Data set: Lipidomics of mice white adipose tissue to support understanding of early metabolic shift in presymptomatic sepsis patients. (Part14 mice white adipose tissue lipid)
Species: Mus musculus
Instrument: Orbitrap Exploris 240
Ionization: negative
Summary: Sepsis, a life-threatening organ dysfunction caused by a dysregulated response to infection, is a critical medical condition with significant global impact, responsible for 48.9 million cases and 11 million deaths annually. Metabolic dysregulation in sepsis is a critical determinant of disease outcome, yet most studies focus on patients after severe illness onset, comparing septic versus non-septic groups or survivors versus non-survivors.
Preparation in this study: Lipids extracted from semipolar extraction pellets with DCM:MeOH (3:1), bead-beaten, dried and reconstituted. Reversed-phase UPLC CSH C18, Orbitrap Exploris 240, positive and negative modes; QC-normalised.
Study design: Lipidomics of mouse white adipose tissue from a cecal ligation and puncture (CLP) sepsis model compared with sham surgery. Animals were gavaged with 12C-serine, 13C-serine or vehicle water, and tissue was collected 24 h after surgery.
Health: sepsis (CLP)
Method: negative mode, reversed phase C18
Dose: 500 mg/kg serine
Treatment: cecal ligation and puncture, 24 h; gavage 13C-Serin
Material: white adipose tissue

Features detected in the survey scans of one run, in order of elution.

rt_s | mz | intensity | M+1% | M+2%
407 | 883.539 | 2.4e5 | 45 | -
408 | 817.157 | 3.2e5 | 75 | 64
408 | 737.536 | 2.7e5 | 33 | -
408 | 945.510 | 2.6e5 | 56 | -
408 | 961.482 | 1.3e5 | 52 | 22
408 | 831.527 | 9.9e4 | 83 | -
408 | 727.108 | 1.9e5 | 69 | 53
408 | 799.527 | 1.6e5 | 56 | -
408 | 764.555 | 1.3e5 | - | -
408 | 1013.496 | 1.2e5 | 54 | -
409 | 877.523 | 4.5e5 | 53 | 17
409 | 892.488 | 2.4e5 | 72 | -
409 | 962.079 | 1.9e5 | 81 | 46
409 | 522.195 | 1.1e5 | - | -
410 | 952.051 | 1.5e5 | 64 | 85
410 | 933.126 | 1.4e5 | 52 | 51
410 | 805.524 | 1.3e5 | - | -
410 | 960.476 | 1.1e5 | - | -
412 | 956.150 | 1.1e5 | 84 | 73
412 | 929.131 | 1.0e5 | 80 | 108
412 | 918.547 | 1.7e5 | 48 | 29
413 | 215.868 | 8.0e5 | - | -
413 | 217.866 | 5.2e5 | - | -
413 | 205.988 | 5.1e5 | - | -
413 | 352.853 | 4.6e5 | - | -
413 | 229.921 | 4.1e5 | - | -
413 | 227.894 | 3.2e5 | - | -
413 | 231.918 | 3.1e5 | - | -
413 | 1038.077 | 3.1e5 | 73 | 66
413 | 313.968 | 2.3e5 | - | -
413 | 231.931 | 1.9e5 | - | -
413 | 307.936 | 1.8e5 | - | -
413 | 247.983 | 1.6e5 | - | -
413 | 966.104 | 1.4e5 | 79 | 94
413 | 976.132 | 1.3e5 | - | -
413 | 323.997 | 1.2e5 | - | -
413 | 293.885 | 1.2e5 | - | -
413 | 303.913 | 1.1e5 | - | -
413 | 204.980 | 1.1e5 | - | -
413 | 274.960 | 1.0e5 | - | -
414 | 1007.148 | 2.8e5 | 85 | 87
415 | 770.512 | 2.3e5 | 47 | 28
415 | 586.228 | 2.1e5 | 34 | 63
415 | 576.200 | 1.7e5 | 33 | 94
415 | 1011.128 | 1.2e5 | 61 | 30
416 | 1028.049 | 2.4e5 | 84 | 104
416 | 1020.018 | 1.1e5 | 68 | 47
417 | 958.072 | 1.2e5 | - | -
418 | 207.837 | 5.7e5 | - | -
418 | 750.529 | 3.3e5 | 46 | 14
418 | 219.892 | 1.5e5 | - | -
419 | 305.936 | 1.2e5 | - | -
422 | 746.292 | 1.1e5 | 50 | 96
425 | 850.623 | 1.0e5 | 67 | -
426 | 876.575 | 2.7e5 | 58 | 18
426 | 734.293 | 1.5e5 | 43 | 104
426 | 670.263 | 1.2e5 | 32 | 101
426 | 223.840 | 1.2e5 | - | -
426 | 299.866 | 1.1e5 | - | -
426 | 986.468 | 1.1e5 | - | -
426 | 979.450 | 1.0e5 | - | -
427 | 257.819 | 2.0e5 | - | -
427 | 918.481 | 1.8e5 | 57 | 32
428 | 856.510 | 2.4e5 | 58 | 18
428 | 416.074 | 1.1e5 | 19 | 85
429 | 221.889 | 1.4e5 | - | -
430 | 773.580 | 1.4e5 | 55 | -
431 | 920.172 | 1.4e5 | 87 | 99
432 | 916.146 | 4.4e5 | 80 | 61
433 | 894.094 | 1.9e5 | 64 | -
433 | 859.197 | 1.5e5 | 87 | 82
433 | 948.069 | 1.2e5 | - | -
433 | 886.060 | 6.6e5 | 73 | -
433 | 919.096 | 1.1e5 | 73 | 97
434 | 844.531 | 1.1e5 | 49 | -
435 | 720.222 | 1.2e5 | 58 | 64
439 | 1021.523 | 1.4e5 | - | -
439 | 221.842 | 5.9e5 | - | -
439 | 255.822 | 2.3e5 | - | -
439 | 861.550 | 1.4e5 | 56 | -
440 | 1015.507 | 3.0e5 | 55 | -
441 | 953.536 | 4.5e5 | 53 | 19
441 | 1083.494 | 1.6e5 | 74 | -
441 | 502.138 | 3.1e5 | - | -
441 | 492.109 | 2.0e5 | - | -
442 | 494.106 | 1.9e5 | 26 | -
443 | 816.531 | 2.2e5 | 55 | -
443 | 504.135 | 2.0e5 | - | -
443 | 830.495 | 1.7e5 | 56 | 28
443 | 892.464 | 1.3e5 | 41 | -
443 | 878.523 | 1.1e5 | 55 | -
443 | 956.517 | 3.5e5 | 67 | 19
443 | 271.921 | 2.2e5 | - | -
443 | 962.535 | 2.0e5 | 50 | -
444 | 894.547 | 6.5e5 | 49 | 16
444 | 761.516 | 1.2e5 | - | -
444 | 893.155 | 1.0e5 | - | -
444 | 1031.536 | 9.8e4 | 47 | -
445 | 1024.504 | 1.9e5 | 59 | 27
446 | 760.513 | 1.9e5 | - | -
447 | 560.204 | 1.3e5 | - | -
447 | 562.202 | 1.2e5 | 33 | 26
449 | 746.513 | 5.0e5 | - | -
449 | 720.497 | 1.6e5 | 41 | -
449 | 693.437 | 1.1e5 | 43 | -
450 | 696.278 | 6.8e5 | 39 | 89
451 | 706.307 | 2.7e5 | 34 | 70
451 | 700.272 | 2.4e5 | 40 | -
451 | 625.449 | 1.3e5 | - | -
451 | 878.590 | 9.9e4 | - | -
452 | 209.834 | 2.1e5 | - | -
452 | 914.027 | 3.1e5 | 54 | 50
452 | 912.029 | 2.5e5 | 75 | -
452 | 303.939 | 2.4e5 | - | -
452 | 352.853 | 1.1e5 | - | -
454 | 750.584 | 5.1e5 | 41 | -
454 | 958.053 | 3.1e5 | 79 | -
454 | 930.112 | 2.5e5 | - | -
454 | 748.521 | 1.5e5 | 34 | -
454 | 944.020 | 1.4e5 | 71 | 43
454 | 946.155 | 1.2e5 | - | -
454 | 942.022 | 1.0e5 | 65 | -
454 | 968.082 | 4.8e5 | 70 | 76
454 | 952.051 | 4.1e5 | 76 | 103
454 | 960.050 | 3.6e5 | 57 | -
454 | 892.171 | 2.4e5 | 75 | 77
454 | 853.134 | 1.2e5 | - | -
455 | 859.186 | 2.2e5 | 86 | 66
455 | 817.569 | 1.3e5 | - | -
455 | 982.085 | 1.2e5 | 91 | 80
456 | 861.550 | 5.0e5 | 54 | 23
456 | 747.517 | 4.0e5 | - | -
456 | 203.087 | 3.3e5 | - | -
456 | 963.082 | 2.9e5 | 65 | 53
456 | 962.084 | 2.7e5 | - | -
456 | 920.562 | 2.1e5 | 56 | -
456 | 203.074 | 1.3e5 | - | -
456 | 920.081 | 1.2e5 | 90 | -
456 | 880.153 | 1.0e5 | - | -
456 | 789.144 | 6.6e5 | 61 | 58
456 | 815.178 | 3.3e5 | 69 | -
456 | 597.485 | 2.0e5 | 46 | -
456 | 856.512 | 1.6e5 | 49 | -
457 | 727.107 | 3.7e5 | - | -
457 | 570.466 | 2.9e5 | 47 | 32
457 | 931.155 | 2.0e5 | - | -
457 | 669.382 | 1.9e5 | 47 | 29
457 | 659.353 | 1.6e5 | 50 | 86
458 | 817.155 | 6.8e5 | 74 | 75
458 | 728.108 | 3.5e5 | 68 | 42
458 | 786.528 | 2.0e5 | 40 | -
458 | 814.541 | 1.3e5 | - | -
458 | 626.252 | 1.1e5 | - | -
458 | 653.089 | 1.0e5 | - | -
458 | 918.481 | 1.0e5 | - | -
458 | 804.197 | 7.4e5 | 73 | 39
458 | 744.563 | 4.0e5 | 56 | 26
458 | 648.482 | 3.9e5 | 35 | -
458 | 832.510 | 1.7e5 | 63 | -
458 | 955.452 | 1.3e5 | - | -
460 | 493.242 | 4.4e5 | - | -
460 | 855.525 | 1.3e5 | - | -
460 | 894.480 | 1.2e5 | 69 | -
460 | 1016.478 | 1.2e5 | - | -
460 | 860.518 | 2.4e5 | - | -
460 | 757.191 | 2.2e5 | 67 | 58
460 | 207.976 | 2.1e5 | - | -
460 | 1123.445 | 1.5e5 | - | -
460 | 231.932 | 1.3e5 | - | -
461 | 874.159 | 6.8e5 | - | -
461 | 938.534 | 4.3e5 | - | -
461 | 299.002 | 3.6e5 | - | -
461 | 834.567 | 1.5e5 | 50 | -
461 | 252.997 | 1.4e5 | - | -
461 | 990.480 | 1.2e5 | - | -
461 | 1017.487 | 1.2e5 | - | -
461 | 514.164 | 1.2e5 | - | -
461 | 228.960 | 1.1e5 | - | -
462 | 793.168 | 6.6e5 | 75 | 99
462 | 792.531 | 5.6e5 | 49 | 44
462 | 819.549 | 2.7e5 | 43 | -
462 | 1007.536 | 2.0e5 | 51 | 26
462 | 831.192 | 1.9e5 | 37 | -
462 | 1130.463 | 1.9e5 | 46 | -
462 | 922.494 | 1.7e5 | 54 | 55
462 | 916.539 | 1.6e5 | 62 | -
462 | 445.084 | 1.3e5 | - | -
462 | 685.151 | 1.2e5 | - | -
462 | 1136.481 | 1.0e5 | 59 | -
462 | 984.527 | 9.9e4 | 57 | -
462 | 221.025 | 7.0e5 | - | -
462 | 875.157 | 6.1e5 | 46 | 22
462 | 1000.505 | 4.7e5 | - | -
462 | 820.188 | 3.8e5 | 80 | 59
462 | 854.522 | 2.8e5 | - | -
462 | 897.081 | 2.2e5 | - | -
462 | 829.192 | 2.1e5 | - | -
462 | 830.193 | 2.0e5 | - | -
462 | 505.051 | 1.8e5 | - | -
462 | 900.120 | 1.7e5 | 68 | -
462 | 886.521 | 1.7e5 | - | -
462 | 203.082 | 1.4e5 | - | -
462 | 948.490 | 1.4e5 | - | -
462 | 1006.521 | 1.3e5 | - | -
462 | 208.977 | 1.1e5 | - | -
463 | 210.950 | 7.4e5 | - | -
463 | 872.185 | 5.4e5 | - | -
463 | 713.146 | 5.4e5 | 67 | 54
463 | 593.122 | 3.2e5 | 48 | -
463 | 1062.476 | 2.4e5 | 43 | -
463 | 512.166 | 2.3e5 | 35 | -
463 | 993.486 | 2.3e5 | 59 | 23
463 | 939.538 | 2.1e5 | 45 | -
463 | 346.018 | 2.0e5 | - | -
463 | 1061.474 | 2.0e5 | - | -
463 | 952.096 | 1.8e5 | 91 | 78
463 | 887.529 | 1.7e5 | 50 | -
463 | 494.244 | 1.5e5 | - | -
463 | 607.328 | 1.5e5 | - | -
463 | 1129.462 | 1.2e5 | - | -
463 | 928.506 | 1.0e5 | 58 | -
464 | 882.055 | 3.1e5 | 65 | 93
464 | 1068.493 | 2.2e5 | 49 | 22
464 | 837.547 | 1.9e5 | - | -
464 | 861.520 | 1.2e5 | 78 | -
464 | 231.871 | 1.0e5 | - | -
464 | 1001.508 | 2.6e5 | 49 | -
464 | 954.508 | 1.2e5 | 77 | -
464 | 949.499 | 1.0e5 | 93 | -
465 | 204.974 | 1.6e5 | - | -
465 | 898.080 | 9.9e4 | - | -
466 | 256.955 | 5.6e5 | - | -
466 | 836.543 | 3.5e5 | - | -
466 | 341.049 | 2.8e5 | 13 | -
466 | 522.195 | 1.2e5 | - | -
466 | 261.892 | 3.2e5 | - | -
467 | 263.889 | 2.1e5 | - | -
467 | 616.223 | 1.1e5 | - | -
469 | 688.492 | 1.4e5 | - | -
471 | 852.063 | 2.9e5 | 73 | 107
472 | 862.091 | 4.0e5 | 68 | 86
472 | 843.167 | 3.7e5 | 70 | 57
472 | 722.512 | 1.7e5 | - | -
473 | 872.119 | 1.5e5 | 55 | 58
473 | 592.351 | 1.1e5 | - | -
473 | 761.581 | 1.1e5 | 43 | -
474 | 592.212 | 7.3e5 | 38 | -
474 | 1008.148 | 1.1e5 | 87 | 53
475 | 947.181 | 2.9e5 | - | -
475 | 994.647 | 1.6e5 | 64 | 57
475 | 984.618 | 1.2e5 | 64 | 76
475 | 660.255 | 1.0e5 | - | -
475 | 580.495 | 1.0e5 | - | -
475 | 893.155 | 3.9e5 | 79 | 75
475 | 869.165 | 3.0e5 | 67 | 82
475 | 567.088 | 2.3e5 | 49 | 30
475 | 604.239 | 2.0e5 | 30 | -
475 | 620.301 | 2.0e5 | 41 | -
475 | 932.102 | 1.4e5 | 77 | 68
475 | 308.908 | 1.2e5 | - | -
475 | 318.937 | 1.2e5 | - | -
475 | 950.181 | 1.0e5 | - | -
476 | 590.215 | 7.9e5 | 34 | -
476 | 833.188 | 3.5e5 | 81 | 70
476 | 591.348 | 2.9e5 | - | -
476 | 818.546 | 2.3e5 | - | -
476 | 803.105 | 2.1e5 | 63 | 65
476 | 521.082 | 1.8e5 | 51 | 31
476 | 491.359 | 1.5e5 | - | -
476 | 732.322 | 1.5e5 | 43 | 67
476 | 624.325 | 1.3e5 | 46 | 38
476 | 598.249 | 1.3e5 | 29 | -
476 | 880.538 | 1.2e5 | 53 | -
476 | 719.453 | 1.1e5 | - | -
477 | 896.563 | 6.3e5 | 53 | 17
477 | 958.533 | 3.7e5 | 52 | -
477 | 594.209 | 2.7e5 | - | -
477 | 879.193 | 2.7e5 | 81 | 78
477 | 808.509 | 2.2e5 | 53 | -
477 | 806.495 | 2.1e5 | 47 | -
477 | 1026.520 | 1.9e5 | 64 | 20
477 | 868.466 | 1.5e5 | 47 | -
477 | 878.590 | 1.2e5 | 66 | 23
477 | 651.465 | 1.1e5 | 37 | -
477 | 938.468 | 1.0e5 | - | -
477 | 1088.492 | 9.9e4 | 57 | -
477 | 870.481 | 1.5e5 | - | -
478 | 229.874 | 2.6e5 | - | -
478 | 722.294 | 2.5e5 | 42 | 101
478 | 964.549 | 1.9e5 | 47 | -
478 | 845.565 | 1.0e5 | 68 | -
479 | 503.140 | 1.0e5 | - | -
479 | 936.453 | 1.0e5 | 43 | -
483 | 1084.131 | 1.5e5 | - | -
483 | 1086.129 | 1.4e5 | - | -
483 | 1132.151 | 1.3e5 | - | -
483 | 1055.090 | 3.5e5 | - | -
483 | 1110.108 | 2.7e5 | - | -
483 | 1054.094 | 2.5e5 | - | -
483 | 1063.126 | 1.8e5 | - | -
483 | 1077.105 | 1.7e5 | - | -
483 | 1118.138 | 1.6e5 | - | -
483 | 1035.158 | 1.4e5 | - | -
483 | 489.829 | 1.1e5 | - | -
484 | 1066.067 | 4.6e5 | - | -
484 | 1038.129 | 3.4e5 | 91 | -
484 | 966.102 | 2.4e5 | - | -
484 | 1064.222 | 1.9e5 | - | -
484 | 1075.106 | 1.2e5 | - | -
485 | 1070.065 | 4.8e5 | - | -
485 | 1101.133 | 2.9e5 | - | -
485 | 1065.211 | 2.4e5 | - | -
485 | 299.044 | 1.7e5 | - | -
485 | 997.195 | 1.5e5 | - | -
485 | 1049.159 | 1.5e5 | - | -
485 | 1090.182 | 1.4e5 | - | -
485 | 1056.157 | 1.2e5 | - | -
485 | 1042.194 | 1.0e5 | - | -
485 | 746.512 | 1.0e5 | - | -
485 | 240.059 | 7.2e5 | - | -
485 | 1019.221 | 7.2e5 | - | -
485 | 203.087 | 5.2e5 | - | -
485 | 1093.104 | 3.4e5 | - | -
485 | 995.123 | 2.8e5 | 68 | -
485 | 316.076 | 2.0e5 | - | -
485 | 790.539 | 1.6e5 | 70 | -
485 | 570.846 | 1.5e5 | - | -
485 | 1076.103 | 1.3e5 | - | -
486 | 225.025 | 3.1e5 | - | -
486 | 1095.099 | 1.8e5 | - | -
486 | 508.876 | 1.4e5 | - | -
486 | 248.900 | 1.2e5 | - | -
486 | 1092.177 | 1.1e5 | - | -
486 | 241.056 | 6.2e5 | - | -
486 | 461.116 | 5.2e5 | - | -
486 | 1100.133 | 2.5e5 | - | -
486 | 1071.180 | 2.4e5 | 63 | 55
486 | 976.233 | 2.1e5 | - | -
486 | 1102.131 | 2.1e5 | 86 | -
486 | 995.199 | 2.0e5 | 51 | -
486 | 1005.153 | 1.9e5 | 80 | 76
486 | 1112.105 | 1.9e5 | - | -
486 | 434.871 | 1.6e5 | - | -
486 | 1119.137 | 1.6e5 | - | -
486 | 987.210 | 1.5e5 | - | -
486 | 378.918 | 1.4e5 | - | -
486 | 502.859 | 1.4e5 | - | -
487 | 1054.155 | 6.6e5 | - | -
487 | 1037.087 | 6.2e5 | - | -
487 | 224.027 | 4.2e5 | - | -
487 | 1067.069 | 3.3e5 | - | -
487 | 1028.097 | 3.2e5 | 95 | -
487 | 1071.064 | 3.0e5 | 83 | -
487 | 462.116 | 2.7e5 | - | -
487 | 997.121 | 2.6e5 | 78 | 48
487 | 1108.109 | 2.5e5 | - | -
487 | 1056.095 | 2.3e5 | 83 | 82
487 | 507.121 | 2.2e5 | - | -
487 | 440.888 | 2.2e5 | - | -
487 | 1066.207 | 2.2e5 | 81 | -
487 | 836.580 | 1.9e5 | - | -
487 | 994.202 | 1.6e5 | - | -
487 | 985.213 | 1.5e5 | - | -
487 | 993.201 | 1.5e5 | - | -
487 | 1048.160 | 1.4e5 | - | -
487 | 1134.149 | 1.4e5 | - | -
487 | 1012.232 | 1.2e5 | - | -
487 | 1022.127 | 1.1e5 | - | -
487 | 1031.022 | 1.0e5 | - | -
487 | 1038.203 | 1.0e5 | - | -
488 | 1068.066 | 6.3e5 | 77 | -
488 | 1053.100 | 2.2e5 | - | -
488 | 203.074 | 1.9e5 | - | -
488 | 669.120 | 1.9e5 | - | -
488 | 579.070 | 1.7e5 | - | -
488 | 1064.128 | 1.7e5 | 93 | -
488 | 1089.183 | 1.5e5 | - | -
488 | 741.159 | 1.4e5 | - | -
488 | 742.160 | 1.2e5 | - | -
488 | 576.863 | 1.1e5 | - | -
488 | 1090.105 | 4.3e5 | 106 | -
488 | 1094.100 | 2.6e5 | - | -
488 | 1038.077 | 1.5e5 | - | -
488 | 463.114 | 1.4e5 | - | -
488 | 1091.179 | 1.3e5 | - | -
488 | 1039.203 | 1.2e5 | - | -
488 | 638.833 | 1.1e5 | - | -
489 | 1092.104 | 5.5e5 | - | -
489 | 1055.158 | 3.0e5 | - | -
489 | 203.082 | 2.0e5 | - | -
489 | 1063.227 | 1.7e5 | - | -
489 | 1111.107 | 1.5e5 | - | -
489 | 1078.106 | 1.4e5 | - | -
489 | 1133.151 | 1.2e5 | - | -
489 | 1120.138 | 1.1e5 | - | -
490 | 832.511 | 3.2e5 | 46 | -
490 | 968.098 | 2.6e5 | 74 | 60
490 | 894.481 | 1.9e5 | 62 | -
490 | 962.469 | 1.3e5 | - | -
490 | 900.499 | 1.1e5 | - | -
